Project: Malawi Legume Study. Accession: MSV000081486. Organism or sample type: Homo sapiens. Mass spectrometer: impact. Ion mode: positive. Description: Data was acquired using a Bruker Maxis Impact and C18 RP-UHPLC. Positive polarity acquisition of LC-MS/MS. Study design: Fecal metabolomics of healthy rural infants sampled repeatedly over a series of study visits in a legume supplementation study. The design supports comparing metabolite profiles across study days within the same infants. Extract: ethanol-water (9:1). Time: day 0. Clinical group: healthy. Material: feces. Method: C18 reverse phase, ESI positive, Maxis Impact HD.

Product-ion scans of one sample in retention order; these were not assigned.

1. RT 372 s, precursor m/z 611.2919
++++ (50-100%): 313.148, 611.284
+++ (20-50%): 202.083, 325.142, 609.276
++ (5-20%): 140.067, 143.935, 146.054, 172.094, 187.890, 202.059, 203.073, 212.906, 277.139, 278.133, 299.139, 300.146, 311.136, 314.153, 320.074, 323.121, 326.154, 349.167, 486.200, 487.200, 555.287, 566.073, 595.741

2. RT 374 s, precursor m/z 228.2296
++++ (50-100%): 228.229
++ (5-20%): 88.073, 102.099, 149.009, 181.009, 204.955
+ (0-5%): 90.980, 95.058, 97.099, 153.950

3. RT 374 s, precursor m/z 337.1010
++++ (50-100%): 337.100
++ (5-20%): 105.037, 163.037, 213.034, 214.119, 226.106, 231.093, 236.051, 240.055, 246.041, 256.087, 260.059, 287.138, 289.148, 296.925, 299.137, 301.139, 315.706, 319.307, 328.105, 331.221
+ (0-5%): 84.076, 140.996, 180.102, 241.095, 249.772, 303.169, 335.195

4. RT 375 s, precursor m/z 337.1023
++++ (50-100%): 337.100
++ (5-20%): 132.971, 135.115, 162.013, 164.023, 210.016, 220.991, 229.129, 232.166, 258.061, 271.098, 285.887, 287.139, 301.148, 310.122, 319.088, 324.140
+ (0-5%): 128.073, 201.025, 205.154, 207.045, 207.944, 236.049, 240.120, 267.104, 272.079, 300.020, 314.132

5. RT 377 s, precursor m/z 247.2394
++++ (50-100%): 247.240
++ (5-20%): 79.057, 95.088, 97.101, 109.102, 118.080, 121.105, 135.113, 148.125, 149.134, 157.097, 163.146, 178.111, 191.171, 215.103, 219.208, 221.145, 238.117
+ (0-5%): 161.016

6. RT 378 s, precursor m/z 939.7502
++++ (50-100%): 639.485
+++ (20-50%): 339.218, 357.228, 375.238, 640.488
++ (5-20%): 321.207, 340.221, 345.235, 358.232, 641.490
+ (0-5%): 376.242

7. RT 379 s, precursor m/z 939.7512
++++ (50-100%): 639.484
+++ (20-50%): 339.217, 357.228, 375.239, 640.488
++ (5-20%): 321.207, 340.221, 345.233, 358.231, 641.490
+ (0-5%): 376.242

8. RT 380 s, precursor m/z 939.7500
++++ (50-100%): 639.485
+++ (20-50%): 339.218, 357.228, 640.488
++ (5-20%): 321.208, 340.221, 345.234, 358.232, 375.238, 641.491
+ (0-5%): 376.242

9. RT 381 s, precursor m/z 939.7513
++++ (50-100%): 639.485
+++ (20-50%): 339.218, 357.228, 375.239, 640.489
++ (5-20%): 321.207, 340.221, 345.235, 358.231, 641.491
+ (0-5%): 376.240

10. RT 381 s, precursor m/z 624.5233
++++ (50-100%): 323.253
+++ (20-50%): 622.026
++ (5-20%): 324.256
+ (0-5%): 325.257, 540.003

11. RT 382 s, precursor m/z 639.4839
++++ (50-100%): 339.218, 357.228, 639.486
+++ (20-50%): 340.222, 358.232, 375.240
++ (5-20%): 321.206, 376.245
+ (0-5%): 322.204, 337.099, 341.226, 343.212, 345.240, 359.232, 361.222, 377.243, 398.257

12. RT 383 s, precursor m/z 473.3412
++++ (50-100%): 473.342
++ (5-20%): 95.089, 110.070, 143.081, 144.095, 183.045, 213.164, 230.110, 249.059, 300.253, 321.213, 327.283, 339.218, 357.228, 375.240, 413.254, 417.231, 419.218, 429.218, 430.235, 470.377, 471.194, 471.378
+ (0-5%): 121.101, 245.153, 251.813, 326.101, 383.204

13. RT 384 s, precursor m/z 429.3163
++++ (50-100%): 427.358, 429.315
+++ (20-50%): 358.224, 426.354
++ (5-20%): 85.029, 97.100, 100.075, 128.067, 146.079, 204.173, 212.146, 247.242, 303.182, 311.011, 335.157, 339.219, 340.225, 342.793, 348.728, 357.237, 367.279, 375.240, 376.235, 377.240, 409.227
+ (0-5%): 99.986, 123.116, 214.104

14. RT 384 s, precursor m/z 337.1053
++++ (50-100%): 337.103
++ (5-20%): 144.993, 151.096, 192.894, 301.149, 335.211
+ (0-5%): 121.941, 135.115, 162.093, 196.069, 199.201, 216.139, 225.215, 257.255, 271.153, 280.258, 289.169, 302.087, 321.197, 335.167

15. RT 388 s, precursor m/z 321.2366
++++ (50-100%): 321.236
+ (0-5%): 81.060, 83.087, 116.962, 125.089, 146.103, 149.014, 163.073, 167.120, 173.050, 181.067, 207.170, 237.128, 246.039, 253.025, 254.785, 255.156, 282.275, 292.277, 301.029, 303.277, 305.251, 309.147, 318.929, 319.173, 319.231, 319.284, 319.311

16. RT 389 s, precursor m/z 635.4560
++++ (50-100%): 355.213, 373.224, 635.457
+++ (20-50%): 337.205, 356.216
++ (5-20%): 321.238, 337.102, 374.228
+ (0-5%): 337.262, 338.109, 338.206, 343.218, 357.220, 633.362

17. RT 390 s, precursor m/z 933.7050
++++ (50-100%): 635.454
+++ (20-50%): 343.219, 355.213, 373.223, 636.458
++ (5-20%): 337.203, 356.213, 374.229, 637.462
+ (0-5%): 641.472

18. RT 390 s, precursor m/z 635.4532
++++ (50-100%): 355.214, 373.224, 635.452
++ (5-20%): 321.235, 322.240, 337.101, 337.202, 338.109, 338.209, 355.172, 356.215, 374.231
+ (0-5%): 237.136, 335.045, 335.135, 335.220, 338.046, 343.215, 357.210, 373.119, 375.224, 633.354

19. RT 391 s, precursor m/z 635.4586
++++ (50-100%): 355.208, 373.220
+++ (20-50%): 321.236, 337.106, 337.198, 635.449
++ (5-20%): 85.031, 124.078, 163.112, 167.035, 168.038, 177.113, 207.081, 264.261, 290.105, 323.256, 338.100, 338.239, 356.215, 357.226, 374.239, 378.243, 381.138, 382.268, 418.144, 457.323, 484.323, 623.508

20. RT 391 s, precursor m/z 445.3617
++++ (50-100%): 165.088, 443.338
+++ (20-50%): 166.089
++ (5-20%): 119.085, 133.012, 137.094, 151.147, 164.114, 182.057, 219.086, 227.096, 229.182, 235.093, 311.183, 334.307, 370.348, 371.184, 373.195, 375.229, 391.253, 398.209, 400.247, 405.191, 427.350, 430.247, 435.753, 441.130, 443.262

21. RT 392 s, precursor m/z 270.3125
++++ (50-100%): 270.314
++ (5-20%): 111.120, 121.100, 132.970, 172.076, 178.965, 193.105, 200.199, 201.016, 205.190, 221.748, 226.107, 235.100, 248.039, 264.864

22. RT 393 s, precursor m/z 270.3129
++++ (50-100%): 270.312
++ (5-20%): 97.103, 140.067, 189.129, 196.136, 200.941, 206.828, 233.193, 259.128
+ (0-5%): 181.117

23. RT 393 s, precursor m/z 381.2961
++++ (50-100%): 381.296
++ (5-20%): 85.108, 102.021, 114.093, 120.072, 123.024, 124.989, 131.119, 173.163, 183.108, 184.074, 232.183, 276.910, 289.925, 290.285, 294.962, 321.208, 322.242, 329.194, 337.179, 339.224, 355.214, 358.153, 362.297, 363.341, 365.324, 369.013, 379.353

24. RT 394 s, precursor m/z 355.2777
++++ (50-100%): 355.277
++ (5-20%): 77.011, 95.084, 117.072, 120.065, 132.086, 174.984, 184.074, 192.074, 203.086, 239.232, 254.869, 258.909, 261.205, 266.281, 284.292, 301.222, 331.298, 334.310, 338.329, 353.275, 353.691
+ (0-5%): 187.978, 189.168, 241.111, 303.186, 333.285, 353.147

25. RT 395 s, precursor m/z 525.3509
++++ (50-100%): 341.297
+++ (20-50%): 88.041, 342.309, 525.356
++ (5-20%): 133.084, 184.072, 227.123, 250.262, 311.119, 317.164, 327.087, 339.292, 346.021, 353.291, 366.223, 371.094, 373.331, 421.260, 451.252, 453.232, 460.302, 473.257, 483.192, 486.739, 490.115, 497.212, 508.294, 509.318

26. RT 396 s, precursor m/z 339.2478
++++ (50-100%): 337.104, 339.246
++ (5-20%): 75.046, 117.993, 133.068, 152.102, 157.098, 184.072, 265.253, 281.180, 286.154, 294.006, 298.275, 300.198, 304.093, 337.248, 337.316
+ (0-5%): 161.106, 187.108, 293.127, 296.328

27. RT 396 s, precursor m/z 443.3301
++++ (50-100%): 443.331
++ (5-20%): 154.944, 155.013, 299.186, 441.311
+ (0-5%): 75.031, 86.099, 93.072, 98.984, 135.116, 138.052, 179.086, 190.165, 229.047, 245.956, 255.179, 265.114, 278.053, 292.208, 317.190, 347.218, 354.204, 357.225, 370.149, 381.135, 401.220, 413.752, 435.267

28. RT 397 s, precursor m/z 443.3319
++++ (50-100%): 443.330
++ (5-20%): 141.017, 225.206, 229.046, 354.231, 401.217, 441.346
+ (0-5%): 98.099, 98.986, 125.134, 128.956, 140.065, 155.007, 168.937, 171.081, 177.034, 215.127, 261.123, 303.157, 318.210, 325.141, 356.183, 388.185, 400.230, 410.101, 421.326, 423.332, 441.264

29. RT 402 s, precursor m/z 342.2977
++++ (50-100%): 86.061
+++ (20-50%): 104.071, 342.297
++ (5-20%): 83.089, 85.020, 85.104, 87.065, 130.069, 149.089, 163.072, 220.862, 242.878, 283.897, 311.031, 311.149, 318.123, 325.189, 340.238

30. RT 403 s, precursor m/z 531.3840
++++ (50-100%): 531.386
++ (5-20%): 100.952, 146.975, 173.101, 187.136, 219.063, 434.390, 479.265
+ (0-5%): 116.998, 119.087, 148.075, 164.053, 166.079, 194.154, 209.045, 232.918, 236.068, 281.143, 301.153, 302.727, 325.191, 352.330, 402.327, 409.141, 456.119, 506.390, 515.161, 528.627

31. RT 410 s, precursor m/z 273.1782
++++ (50-100%): 273.177
++ (5-20%): 167.064, 212.212
+ (0-5%): 84.087, 86.105, 89.050, 90.067, 137.096, 141.163, 203.008, 205.072, 206.070, 230.216, 231.222, 232.101, 248.207, 256.150

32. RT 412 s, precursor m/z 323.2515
++++ (50-100%): 323.256
++ (5-20%): 89.108, 99.116, 121.098, 122.056, 149.132, 185.155, 191.128, 207.137, 220.054, 252.086, 283.262, 296.091, 304.265, 305.251, 318.157
+ (0-5%): 193.108, 235.115, 264.271, 276.269, 321.215

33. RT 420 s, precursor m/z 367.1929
++++ (50-100%): 367.194
++ (5-20%): 81.076, 97.102, 116.984, 123.031, 137.069, 168.069, 179.182, 183.035, 201.170, 218.068, 221.058, 224.072, 238.100, 249.058, 324.314, 333.189, 365.135, 365.170
+ (0-5%): 132.100, 155.075, 184.073, 241.011, 255.075, 279.146, 327.907, 329.255, 351.309

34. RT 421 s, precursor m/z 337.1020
++++ (50-100%): 337.101
++ (5-20%): 114.083, 125.094, 130.066, 183.034, 184.075, 185.079, 275.100, 292.255, 302.180, 318.149, 321.758, 335.171
+ (0-5%): 187.937, 219.173, 235.893, 237.246, 275.124

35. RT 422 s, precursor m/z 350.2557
++++ (50-100%): 331.211, 350.259
+++ (20-50%): 149.009, 151.088, 159.123, 163.149, 169.023, 175.087, 184.069, 209.184, 223.048, 231.143, 281.172, 313.192, 313.273, 321.697
++ (5-20%): 105.044, 121.034, 130.977, 131.082, 166.005, 195.118, 213.036, 259.165, 277.113, 314.276, 327.153, 333.273

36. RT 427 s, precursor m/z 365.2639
++++ (50-100%): 365.265
++ (5-20%): 129.127, 132.100, 133.060, 151.096, 180.105, 185.131, 190.998, 203.076, 215.019, 277.208, 300.946, 309.279, 347.154, 347.297, 363.277, 363.360
+ (0-5%): 149.129, 233.224

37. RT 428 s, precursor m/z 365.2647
++++ (50-100%): 365.261
++ (5-20%): 89.062, 103.007, 112.992, 117.072, 132.101, 139.035, 145.100, 151.150, 174.158, 178.993, 195.078, 219.016, 230.014, 264.258, 317.198, 320.201, 337.205, 347.291, 355.189, 357.173, 363.216, 363.353, 363.413

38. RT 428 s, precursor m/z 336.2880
++++ (50-100%): 122.063, 278.283, 336.285
+++ (20-50%): 117.058, 225.039, 239.036
++ (5-20%): 124.015, 131.004, 132.082, 149.014, 157.012, 163.000, 163.053, 164.995, 169.015, 170.997, 172.985, 174.995, 179.047, 185.013, 188.995, 197.045, 216.145, 223.040, 229.038, 235.094, 236.226, 290.291

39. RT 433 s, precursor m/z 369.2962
++++ (50-100%): 369.294
++ (5-20%): 86.061, 105.065, 133.101, 135.115, 148.120, 159.121, 187.148, 189.157, 213.158, 238.053, 238.075, 251.096, 256.958, 260.177, 311.297, 337.293, 351.296, 353.178, 355.956, 367.144
+ (0-5%): 222.135, 310.311, 358.032

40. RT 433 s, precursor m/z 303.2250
++++ (50-100%): 303.228
++ (5-20%): 85.096, 107.067, 124.079, 179.093, 180.102, 185.040, 214.891, 221.148, 241.148, 248.864, 258.272, 261.099, 262.974, 279.133, 283.914, 285.220, 290.687, 300.777, 301.176

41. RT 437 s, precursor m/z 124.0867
++++ (50-100%): 124.088
++ (5-20%): 123.050, 123.091

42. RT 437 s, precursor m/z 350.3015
++++ (50-100%): 350.302
+ (0-5%): 86.098, 180.037, 184.075, 216.918, 236.234, 253.101, 325.202, 348.211, 348.284

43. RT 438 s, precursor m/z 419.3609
++++ (50-100%): 419.363
++ (5-20%): 86.096, 121.008, 158.960, 177.106, 184.070, 215.997, 221.062, 253.135, 255.317, 274.012, 350.305, 351.301, 359.310, 391.350, 396.238, 416.434, 417.393
+ (0-5%): 82.947, 103.042, 112.969, 190.038, 250.125, 319.856, 389.352, 393.303, 417.339, 417.758

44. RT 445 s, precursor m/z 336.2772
++++ (50-100%): 93.058, 205.149, 336.274
+++ (20-50%): 85.105, 123.056, 149.013, 187.134, 195.137, 196.140, 286.945, 334.274
++ (5-20%): 75.045, 112.992, 152.099, 153.129, 186.122, 224.209, 237.238, 249.187, 271.162, 271.195, 283.191, 292.703, 310.091, 317.218, 334.317

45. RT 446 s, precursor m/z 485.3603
++++ (50-100%): 485.365
++ (5-20%): 132.103, 220.138, 229.869, 299.258, 313.269, 351.292, 363.239, 482.397, 483.393
+ (0-5%): 95.077, 112.075, 151.014, 164.016, 169.132, 184.072, 300.264, 311.312, 314.260, 338.756, 414.297, 441.255, 449.260, 467.357, 468.354, 482.359, 483.184, 483.353

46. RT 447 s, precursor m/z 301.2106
++++ (50-100%): 301.210
++ (5-20%): 240.238, 258.252, 276.258
+ (0-5%): 77.025, 81.033, 83.089, 89.062, 93.071, 99.119, 100.080, 104.081, 111.104, 139.141, 140.115, 169.157, 180.099, 195.112, 201.057, 218.202, 228.085, 255.112, 257.246, 278.264, 280.924, 282.281, 283.273, 284.294

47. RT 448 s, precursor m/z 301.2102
++++ (50-100%): 301.211
+++ (20-50%): 258.249
++ (5-20%): 240.241, 259.255, 276.259
+ (0-5%): 86.107, 97.063, 124.118, 125.135, 126.098, 132.109, 136.113, 154.131, 167.072, 180.100, 216.123, 239.237, 257.251, 258.216, 259.229, 260.922, 275.249, 277.259, 281.260, 282.281, 293.734, 299.274, 299.319

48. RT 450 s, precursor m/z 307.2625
++++ (50-100%): 271.239, 289.250, 307.266
+++ (20-50%): 81.072, 95.086, 97.102, 109.100, 123.118, 133.103, 149.095, 205.157
++ (5-20%): 83.088, 93.073, 96.091, 121.103, 135.114, 137.132, 141.091, 151.110, 159.115, 179.141, 179.196, 193.159, 197.151, 207.175, 223.168, 247.241, 272.241

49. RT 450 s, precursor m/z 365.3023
++++ (50-100%): 365.302
++ (5-20%): 363.286

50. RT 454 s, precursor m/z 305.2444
++++ (50-100%): 305.248
++ (5-20%): 107.086, 153.125, 189.164, 213.092, 220.878
+ (0-5%): 81.070, 109.104, 124.076, 169.119, 180.095, 193.160, 195.136

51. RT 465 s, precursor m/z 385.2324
++++ (50-100%): 385.234
++ (5-20%): 85.029, 97.101, 117.078, 121.102, 149.132, 150.038, 188.083, 247.242, 267.270, 278.013, 293.287, 332.684, 338.344, 338.925, 383.254
+ (0-5%): 109.099, 127.108, 285.262, 363.176, 382.211
